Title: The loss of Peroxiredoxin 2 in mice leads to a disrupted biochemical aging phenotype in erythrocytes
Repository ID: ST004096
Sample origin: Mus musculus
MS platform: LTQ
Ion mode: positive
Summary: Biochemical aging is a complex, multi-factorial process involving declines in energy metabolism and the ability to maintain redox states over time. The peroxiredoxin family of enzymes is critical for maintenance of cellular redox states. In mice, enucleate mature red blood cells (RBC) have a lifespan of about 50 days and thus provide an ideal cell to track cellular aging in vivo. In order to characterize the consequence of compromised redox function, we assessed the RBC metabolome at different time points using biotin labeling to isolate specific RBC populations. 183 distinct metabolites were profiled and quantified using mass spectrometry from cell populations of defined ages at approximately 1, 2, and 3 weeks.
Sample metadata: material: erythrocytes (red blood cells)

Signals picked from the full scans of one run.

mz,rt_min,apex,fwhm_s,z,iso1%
425.2,5.87,2.7e4,7,-,-
160.3,5.87,2.6e4,3,-,-
211.1,5.87,2.6e4,6,-,-
233.2,5.87,2.5e4,6,-,-
381.2,5.87,2.5e4,2,-,-
305.2,5.87,1.8e4,11,-,-
290.2,5.87,1.8e4,11,-,-
264.1,5.87,1.7e4,5,-,-
259.2,5.87,1.7e4,11,-,-
275.3,5.87,1.5e4,7,-,-
293.3,5.87,1.4e4,4,-,-
283.3,5.87,1.4e4,2,-,-
248.1,5.87,1.3e4,4,-,-
510.4,5.88,5.0e4,3,1,52
601.8,5.88,4.9e4,2,-,-
624.1,5.88,4.7e4,3,-,-
867.6,5.88,4.4e4,3,-,-
330.1,5.88,4.3e4,5,-,-
294.3,5.88,3.2e4,4,-,-
183.2,5.88,2.6e4,8,-,-
403.4,5.88,2.5e4,6,-,-
176.1,5.88,2.2e4,5,-,-
533.5,5.88,2.1e4,4,-,-
253.3,5.88,1.9e4,5,-,-
614.8,5.88,1.7e4,2,-,-
512.2,5.88,1.6e4,2,-,-
740.5,5.88,1.6e4,3,-,-
535.3,5.88,3.5e4,4,-,-
929.6,5.88,2.8e4,3,-,-
255.2,5.88,2.5e4,10,-,-
766.2,5.88,2.2e4,4,-,-
515.6,5.88,2.2e4,4,-,-
614.0,5.88,2.1e4,6,-,-
320.2,5.88,1.5e4,4,-,-
143.1,5.88,1.5e4,16,-,-
844.2,5.88,1.5e4,2,-,-
153.2,5.88,1.4e4,6,-,-
491.3,5.89,7.4e4,4,1,36
180.1,5.89,7.1e4,10,-,-
625.3,5.89,3.9e4,3,-,-
750.4,5.89,2.3e4,2,-,-
756.7,5.89,2.2e4,4,-,-
483.6,5.89,1.9e4,4,-,-
818.5,5.90,4.9e4,2,-,-
926.4,5.90,4.2e4,3,-,-
280.1,5.90,4.2e4,14,-,-
389.3,5.90,4.1e4,6,-,-
561.8,5.90,3.3e4,3,-,-
775.1,5.90,2.5e4,2,-,-
911.6,5.90,2.4e4,2,-,-
527.1,5.90,2.1e4,3,-,-
759.4,5.90,1.8e4,7,-,-
506.1,5.90,1.6e4,4,-,-
630.4,5.90,1.3e4,2,-,-
495.1,5.90,1.3e4,2,-,-
831.2,5.90,6.0e4,5,-,-
519.8,5.90,5.8e4,2,-,-
463.9,5.90,5.6e4,4,-,-
819.5,5.90,4.7e4,2,-,-
779.4,5.90,4.5e4,3,-,-
823.8,5.90,4.3e4,6,-,-
817.7,5.90,4.2e4,3,-,-
821.8,5.90,4.2e4,2,-,-
184.2,5.90,3.4e4,15,-,-
561.3,5.90,2.3e4,3,-,-
576.0,5.90,1.4e4,3,-,-
437.2,5.91,6.5e4,3,-,-
810.4,5.91,6.4e4,5,-,-
370.7,5.91,4.5e4,4,-,-
780.0,5.91,3.8e4,2,-,-
469.3,5.91,3.6e4,5,-,-
892.3,5.91,2.7e4,3,-,-
709.4,5.91,2.5e4,3,-,-
626.4,5.91,2.2e4,4,-,-
682.3,5.91,2.2e4,3,-,-
570.1,5.91,2.0e4,3,-,-
272.2,5.91,1.8e4,3,-,-
920.5,5.91,1.7e4,4,-,-
846.6,5.91,1.7e4,11,-,-
244.0,5.91,1.3e4,5,-,-
730.9,5.91,1.2e4,4,-,-
783.2,5.92,6.8e4,2,1,78
371.1,5.92,4.6e4,2,1,40
776.0,5.92,3.3e4,4,-,-
778.7,5.92,3.3e4,4,-,-
664.6,5.92,3.2e4,2,-,-
494.1,5.92,3.1e4,2,-,-
148.3,5.92,3.1e4,3,-,-
100.2,5.92,2.9e4,4,-,-
520.2,5.92,2.8e4,11,-,-
476.2,5.92,2.6e4,8,-,-
880.8,5.92,2.2e4,8,-,-
502.3,5.92,2.0e4,4,-,-
614.4,5.92,2.0e4,4,-,-
735.7,5.92,1.8e4,5,-,-
677.2,5.92,1.8e4,2,-,-
287.3,5.92,1.7e4,5,-,-
560.5,5.92,1.6e4,6,-,-
586.5,5.92,1.6e4,3,-,-
694.7,5.92,1.5e4,4,-,-
241.1,5.92,1.2e4,5,-,-
543.4,5.92,1.2e4,7,-,-
175.0,5.92,4.4e4,7,-,-
643.2,5.92,4.1e4,3,-,-
774.5,5.92,3.9e4,6,-,-
208.2,5.92,3.9e4,5,-,-
362.2,5.92,3.6e4,4,-,-
477.4,5.92,3.4e4,4,-,-
786.4,5.92,2.8e4,6,-,-
664.2,5.92,2.3e4,5,-,-
446.3,5.92,2.3e4,10,-,-
764.7,5.92,1.9e4,9,-,-
771.0,5.92,1.9e4,5,-,-
900.4,5.92,1.9e4,4,-,-
793.1,5.92,1.8e4,3,-,-
467.2,5.92,1.8e4,3,-,-
758.4,5.92,1.8e4,6,-,-
300.1,5.92,1.6e4,4,-,-
571.3,5.92,1.5e4,4,-,-
548.1,5.93,7.3e4,2,1,39
876.5,5.93,7.2e4,3,-,-
442.3,5.93,5.3e4,2,-,-
435.2,5.93,5.1e4,3,-,-
375.5,5.93,5.0e4,2,-,-
821.4,5.93,4.9e4,2,-,-
838.6,5.93,4.7e4,2,-,-
823.3,5.93,4.5e4,5,-,-
104.2,5.93,4.5e4,12,-,-
447.4,5.93,4.5e4,2,-,-
837.5,5.93,4.4e4,6,-,-
377.3,5.93,4.3e4,13,-,-
822.5,5.93,4.3e4,3,-,-
651.3,5.93,3.9e4,8,1,53
668.2,5.93,3.5e4,2,-,-
666.6,5.93,3.4e4,4,-,-
425.5,5.93,3.3e4,4,-,-
955.6,5.93,3.2e4,2,-,-
461.4,5.93,2.5e4,9,-,-
768.3,5.93,2.3e4,4,-,-
438.2,5.93,2.3e4,4,-,-
369.4,5.93,2.3e4,4,-,-
903.7,5.93,2.2e4,3,-,-
644.7,5.93,2.2e4,4,-,-
646.0,5.93,2.2e4,4,-,-
457.3,5.93,2.1e4,5,-,-
460.3,5.93,2.1e4,3,-,-
864.8,5.93,2.0e4,2,-,-
901.3,5.93,2.0e4,8,-,-
192.2,5.93,1.9e4,3,-,-
342.3,5.93,1.9e4,3,-,-
345.2,5.93,1.9e4,2,-,-
794.2,5.93,1.8e4,2,-,-
226.3,5.93,1.7e4,4,-,-
541.3,5.93,1.7e4,5,-,-
760.4,5.93,1.6e4,3,-,-
716.8,5.93,1.6e4,3,-,-
712.5,5.93,1.5e4,3,-,-
631.8,5.93,1.5e4,3,-,-
678.3,5.93,1.5e4,2,-,-
283.3,5.93,1.4e4,4,-,-
751.8,5.93,1.4e4,6,-,-
242.3,5.93,1.4e4,4,-,-
684.5,5.93,1.4e4,2,-,-
312.3,5.93,1.4e4,4,-,-
608.3,5.93,1.4e4,2,-,-
317.2,5.93,1.4e4,2,-,-
302.1,5.93,1.4e4,3,-,-
481.5,5.93,1.4e4,6,-,-
512.4,5.93,1.2e4,2,-,-
269.2,5.93,1.2e4,3,-,-
683.9,5.93,1.1e4,5,-,-
537.8,5.93,9.8e3,4,-,-
547.3,5.94,5.3e4,4,-,-
896.5,5.94,3.0e4,5,-,-
645.2,5.94,2.5e4,3,-,-
688.4,5.94,2.3e4,2,-,-
301.2,5.94,2.3e4,4,-,-
247.2,5.94,2.1e4,3,-,-
946.9,5.94,2.1e4,2,-,-
860.5,5.94,2.1e4,4,-,-
293.2,5.94,1.7e4,2,-,-
663.5,5.94,1.5e4,3,-,-
444.1,5.94,1.5e4,2,-,-
915.5,5.94,1.5e4,3,-,-
572.3,5.94,1.4e4,3,-,-
322.5,5.94,1.3e4,5,-,-
875.4,5.94,3.9e4,4,-,-
726.6,5.94,2.0e4,2,-,-
380.3,5.94,1.7e4,2,-,-
748.1,5.94,1.7e4,2,-,-
847.8,5.94,1.6e4,3,-,-
162.0,5.94,1.6e4,10,-,-
309.2,5.94,1.6e4,4,-,-
705.4,5.94,1.2e4,5,-,-
909.0,5.94,1.0e4,3,-,-
633.0,5.95,3.0e4,2,-,-
781.5,5.95,3.0e4,3,-,-
940.8,5.95,2.5e4,3,1,86
765.4,5.95,2.0e4,5,-,-
879.5,5.95,1.9e4,4,-,-
